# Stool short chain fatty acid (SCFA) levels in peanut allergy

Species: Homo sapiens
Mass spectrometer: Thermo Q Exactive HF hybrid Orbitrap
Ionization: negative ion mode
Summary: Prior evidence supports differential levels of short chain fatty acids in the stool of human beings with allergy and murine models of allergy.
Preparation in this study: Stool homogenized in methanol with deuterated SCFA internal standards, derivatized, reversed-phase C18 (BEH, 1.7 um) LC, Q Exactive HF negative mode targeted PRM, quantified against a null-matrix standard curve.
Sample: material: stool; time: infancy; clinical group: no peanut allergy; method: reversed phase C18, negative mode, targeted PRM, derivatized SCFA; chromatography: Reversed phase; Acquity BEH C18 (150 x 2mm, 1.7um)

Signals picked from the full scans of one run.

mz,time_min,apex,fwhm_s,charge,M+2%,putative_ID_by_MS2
290.0762,8.20,8.6e4,3,-,-,
367.0111,8.20,6.6e4,4,-,-,
486.1771,8.20,4.6e4,3,-,-,
205.0291,8.20,3.8e4,42,-,-,
224.2130,8.20,3.4e4,4,-,-,
222.0884,8.21,3.1e7,4,1,1,C10H12N3O3-
285.0843,8.21,4.6e5,4,1,-,
268.0941,8.21,3.7e5,4,1,-,C11H14N3O5-
291.0077,8.21,1.6e5,87,-,-,
320.9770,8.21,1.1e5,4,-,-,
225.1642,8.21,8.5e4,2,-,-,
336.0817,8.21,6.4e4,3,-,-,
445.1847,8.21,5.4e4,3,-,-,
481.1615,8.21,5.2e4,3,-,-,
340.0245,8.21,4.9e4,2,-,-,
245.0017,8.21,4.2e4,38,-,-,
318.9792,8.21,1.4e5,5,-,-,
324.0138,8.21,3.5e4,3,-,-,
330.1099,8.23,1.6e5,3,-,-,
232.7635,8.24,4.6e4,6,-,-,
230.7662,8.24,3.9e4,7,-,-,
205.8394,8.27,1.3e5,26,-,-,
207.8365,8.27,1.3e5,27,-,-,
171.8312,8.28,4.5e4,3,-,-,
163.8967,8.28,3.8e4,61,-,-,
299.0267,8.31,4.9e4,3,-,-,
325.0946,8.31,1.5e5,3,1,-,
171.8311,8.32,4.6e4,2,-,-,
458.1438,8.39,4.9e4,3,1,-,
316.1979,8.39,1.4e5,3,1,-,
167.8360,8.39,1.5e5,23,-,-,
171.8312,8.41,5.3e4,9,-,-,
225.1071,8.43,1.2e6,1,1,-,
222.0883,8.43,2.7e5,1,-,-,
169.8331,8.43,1.4e5,23,-,-,
209.8335,8.44,4.3e4,60,-,-,
300.0993,8.47,4.5e5,3,1,-,
346.1048,8.48,3.9e5,3,1,-,
336.0762,8.48,1.0e5,3,1,33,
363.0952,8.48,7.5e4,3,1,-,
171.8312,8.51,5.0e4,4,-,-,
307.1416,8.52,3.7e4,3,-,-,
171.8312,8.56,5.2e4,5,-,-,
222.0519,8.62,9.6e4,3,1,-,
234.7616,8.63,3.4e4,6,-,-,
232.7639,8.64,5.6e4,6,-,-,
483.9972,8.65,6.2e4,5,-,-,
455.0940,8.65,4.2e5,3,1,3,
485.0052,8.65,1.7e5,3,1,73,
485.9949,8.65,4.4e4,5,-,-,
387.1064,8.66,1.3e7,3,1,2,
423.0833,8.66,7.4e5,4,1,32,
450.1022,8.66,3.2e5,4,1,-,
373.0908,8.66,1.4e5,3,1,-,
310.1605,8.66,1.3e5,3,1,-,
445.0652,8.66,4.5e4,3,1,-,
379.2345,8.66,3.4e4,14,-,-,
491.0707,8.66,3.2e4,3,-,-,
219.9231,8.69,5.0e4,6,-,-,
230.7663,8.69,4.7e4,6,-,-,
230.9861,8.69,3.9e4,21,-,-,
234.0522,8.71,4.1e4,13,-,-,
347.2444,8.72,4.7e4,3,1,-,
205.8394,8.76,1.2e5,36,-,-,
171.8312,8.77,4.7e4,6,-,-,
263.8778,8.82,2.5e5,4,1,73,
171.8311,8.82,4.1e4,5,-,-,
363.7743,8.82,4.1e4,3,-,-,
267.8732,8.82,3.7e4,3,-,-,
165.9784,8.82,1.2e5,3,1,8,
294.9823,8.86,5.5e4,49,-,-,
262.9925,8.89,3.6e4,19,-,-,
274.9965,8.90,4.7e4,44,-,-,
293.0070,8.91,1.7e5,36,1,-,
167.8361,8.91,1.5e5,32,-,-,
169.8331,8.91,1.4e5,31,-,-,
207.8365,8.91,1.2e5,35,-,-,
231.0062,8.91,8.2e4,26,-,-,
215.8683,8.91,6.5e4,34,-,-,
171.8312,8.91,5.0e4,7,-,-,
206.9884,8.91,3.4e4,69,-,-,
401.1221,8.94,6.6e4,3,1,-,
228.9905,8.94,1.4e5,31,-,-,
215.1287,8.97,2.2e5,5,1,-,
171.8310,8.98,4.2e4,4,-,-,
266.1150,8.98,7.2e5,3,1,-,
341.1259,9.01,3.5e4,3,1,-,
171.8312,9.01,4.2e4,3,-,-,
171.8312,9.06,4.7e4,3,-,-,
171.8311,9.09,4.3e4,2,-,-,
245.1607,9.12,4.6e5,4,1,-,
244.1544,9.13,6.1e4,3,-,-,
171.9801,9.13,1.4e5,3,-,-,
173.9772,9.13,4.2e4,4,-,-,
171.8312,9.14,4.2e4,4,-,-,
255.8223,9.14,3.5e4,60,-,-,
247.0011,9.15,1.8e5,34,1,-,
257.8194,9.18,3.4e4,60,-,-,
171.8312,9.18,4.4e4,3,-,-,
301.0722,9.19,1.4e5,3,1,-,
183.0043,9.19,1.3e5,3,1,-,
236.1041,9.19,3.2e5,3,1,-,
339.1103,9.21,4.6e4,3,-,-,
232.7640,9.21,4.2e4,9,-,-,
343.0544,9.23,3.8e4,2,-,-,
313.1485,9.25,2.3e5,4,-,-,
390.0837,9.25,2.1e5,4,1,-,
359.1541,9.25,2.0e5,4,-,-,
341.0045,9.25,1.6e5,46,-,-,
184.9155,9.25,1.5e5,157,-,-,
343.0596,9.25,8.9e4,4,-,-,
370.0259,9.25,5.4e4,5,-,-,
352.0807,9.25,4.8e4,4,-,-,
337.0135,9.25,4.6e4,19,-,-,
423.1668,9.25,3.9e4,3,-,-,
324.9932,9.25,3.4e4,5,-,-,
245.1605,9.26,9.1e7,4,1,1,
281.1375,9.26,7.9e6,3,1,32,
291.1665,9.26,1.9e6,4,1,-,
308.1566,9.26,1.6e6,4,1,1,
246.1582,9.26,8.9e5,4,1,11,
491.3291,9.26,6.4e5,3,1,-,
342.0516,9.26,3.6e5,5,-,-,
344.0493,9.26,2.4e5,5,1,23,
363.0970,9.26,2.4e5,4,1,-,
343.1284,9.26,7.4e4,4,-,-,
343.1379,9.26,6.5e4,3,-,-,
229.1656,9.26,4.8e4,3,-,-,
380.0549,9.26,4.3e4,4,-,-,
349.0817,9.26,3.7e4,3,-,-,
244.1546,9.27,1.1e7,4,-,-,
282.1284,9.27,3.2e5,3,-,-,
242.1767,9.27,3.0e5,3,1,-,
307.1503,9.27,1.8e5,4,-,-,
490.3229,9.27,1.6e5,3,-,-,
458.0713,9.27,1.2e5,5,1,-,
279.1250,9.27,1.1e5,4,-,-,
347.0861,9.27,1.0e5,5,-,-,
351.0090,9.27,7.5e4,7,-,-,
307.0226,9.27,6.7e4,44,-,-,
345.0575,9.27,5.5e4,5,-,-,
237.0356,9.27,4.1e4,15,-,-,
306.1440,9.27,4.0e4,3,-,-,
312.1422,9.27,3.6e4,4,-,-,
337.0576,9.27,3.2e4,6,-,-,
280.1313,9.27,9.6e5,3,-,-,
290.1602,9.27,2.3e5,4,-,-,
282.1348,9.27,7.6e4,4,-,-,
335.1928,9.27,4.0e4,4,-,-,
223.0976,9.27,3.8e4,8,-,-,
314.1518,9.27,3.6e4,3,-,-,
284.1317,9.27,3.4e4,4,-,-,
360.1575,9.27,3.3e4,4,-,-,
243.1485,9.27,1.5e6,4,-,-,
341.0453,9.27,5.4e4,5,-,-,
289.0122,9.27,4.5e4,7,-,-,
372.0230,9.27,3.6e4,5,-,-,
242.1422,9.29,2.3e5,4,-,-,
343.0430,9.29,3.7e4,5,-,-,
236.1041,9.33,5.0e5,3,1,-,
207.8365,9.35,9.7e4,13,-,-,
255.8223,9.35,3.1e4,12,-,-,
205.8395,9.35,1.1e5,13,-,-,
326.1884,9.35,3.2e4,4,-,-,
215.8684,9.37,5.9e4,14,-,-,
171.8313,9.37,4.5e4,5,-,-,
205.0091,9.37,4.4e4,106,-,-,
167.8361,9.39,1.3e5,11,-,-,
169.8331,9.39,1.1e5,10,-,-,
171.8312,9.39,4.4e4,4,-,-,
331.0802,9.41,6.2e5,3,1,-,
377.0858,9.41,7.7e4,3,1,-,
367.0568,9.41,6.9e4,3,1,31,
394.0759,9.41,6.0e4,3,1,-,
171.8313,9.44,4.4e4,3,-,-,
427.1014,9.45,1.4e5,3,1,-,
300.0994,9.46,2.9e5,3,1,-,
230.7665,9.47,3.5e4,9,-,-,
326.9889,9.48,1.1e5,52,-,-,
232.9855,9.48,3.9e4,15,-,-,
239.1870,9.49,2.5e5,2,-,-,
336.0140,9.50,3.7e5,5,-,-,
278.9912,9.50,5.8e4,16,-,-,
338.0119,9.50,2.6e5,5,-,-,
297.1286,9.50,9.4e4,3,1,-,
337.0908,9.50,6.9e4,4,-,-,
363.9884,9.50,5.8e4,5,-,-,
374.0170,9.50,4.6e4,4,-,-,
221.0042,9.50,3.8e4,110,-,-,
303.0277,9.50,3.7e4,9,-,-,
365.9851,9.50,3.5e4,4,-,-,
302.1188,9.51,1.4e6,4,1,-,
479.2536,9.51,8.3e5,3,1,3,
307.1107,9.51,2.5e5,4,1,-,
357.0592,9.51,2.0e5,4,-,-,
452.0335,9.51,1.5e5,4,1,-,
341.0484,9.51,1.1e5,4,-,-,
276.0970,9.51,9.1e4,4,-,-,
337.0221,9.51,8.9e4,4,1,85,
337.1002,9.51,6.7e4,3,-,-,
